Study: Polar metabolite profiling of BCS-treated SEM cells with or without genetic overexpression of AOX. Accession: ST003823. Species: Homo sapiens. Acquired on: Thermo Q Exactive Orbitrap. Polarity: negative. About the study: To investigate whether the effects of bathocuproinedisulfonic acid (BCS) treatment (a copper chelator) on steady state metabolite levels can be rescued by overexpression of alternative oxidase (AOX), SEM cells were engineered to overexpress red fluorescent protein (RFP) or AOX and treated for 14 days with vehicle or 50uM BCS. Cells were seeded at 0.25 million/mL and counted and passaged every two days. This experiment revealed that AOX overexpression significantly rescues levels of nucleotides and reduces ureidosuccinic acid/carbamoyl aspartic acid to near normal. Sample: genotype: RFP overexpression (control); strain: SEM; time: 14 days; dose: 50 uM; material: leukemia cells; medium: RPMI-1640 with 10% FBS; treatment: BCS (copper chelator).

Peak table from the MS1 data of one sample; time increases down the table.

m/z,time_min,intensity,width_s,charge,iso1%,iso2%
239.060,7.67,2.6e5,48,-,-,-
350.976,7.67,2.4e5,3,-,-,-
260.992,7.67,2.1e5,3,-,-,-
586.993,7.67,2.1e5,5,1,29,-
625.951,7.67,2.0e5,3,1,33,-
416.947,7.67,1.9e5,3,-,-,-
276.987,7.67,1.7e5,4,-,-,-
584.976,7.67,1.6e5,5,-,-,-
193.072,7.67,1.5e5,12,-,-,-
426.070,7.67,1.5e5,21,-,-,-
158.127,7.67,1.4e5,91,-,-,-
422.003,7.67,1.3e5,35,-,-,-
197.977,7.67,1.1e5,14,-,-,-
410.046,7.67,1.1e5,23,-,-,-
275.979,7.67,1.1e5,5,-,-,-
157.051,7.67,1.1e5,100,-,-,-
144.111,7.67,1.0e5,92,-,-,-
273.976,7.67,9.4e4,3,-,-,-
159.103,7.67,7.3e4,39,-,-,-
321.985,7.67,7.2e4,3,-,-,-
261.980,7.67,6.5e4,5,-,-,-
352.971,7.67,6.3e4,5,-,-,-
216.032,7.67,6.0e4,8,-,-,-
211.098,7.67,5.8e4,8,-,-,-
401.057,7.70,3.8e5,38,1,14,-
323.062,7.70,2.5e5,22,-,-,-
419.988,7.70,1.0e5,25,-,-,-
161.045,7.70,8.9e4,41,-,-,-
313.004,7.70,6.8e4,29,-,-,-
163.113,7.70,6.6e4,20,-,-,-
87.009,7.72,1.0e6,50,-,-,-
80.965,7.72,8.1e5,21,-,-,-
223.028,7.72,2.6e5,50,-,-,-
364.052,7.72,1.8e5,27,-,-,-
98.025,7.72,1.4e5,62,-,-,-
243.051,7.72,1.1e5,41,-,-,-
155.108,7.72,7.0e4,21,-,-,-
259.977,7.75,2.0e5,5,-,-,-
118.014,7.75,7.7e4,26,-,-,-
325.998,7.75,7.2e4,14,-,-,-
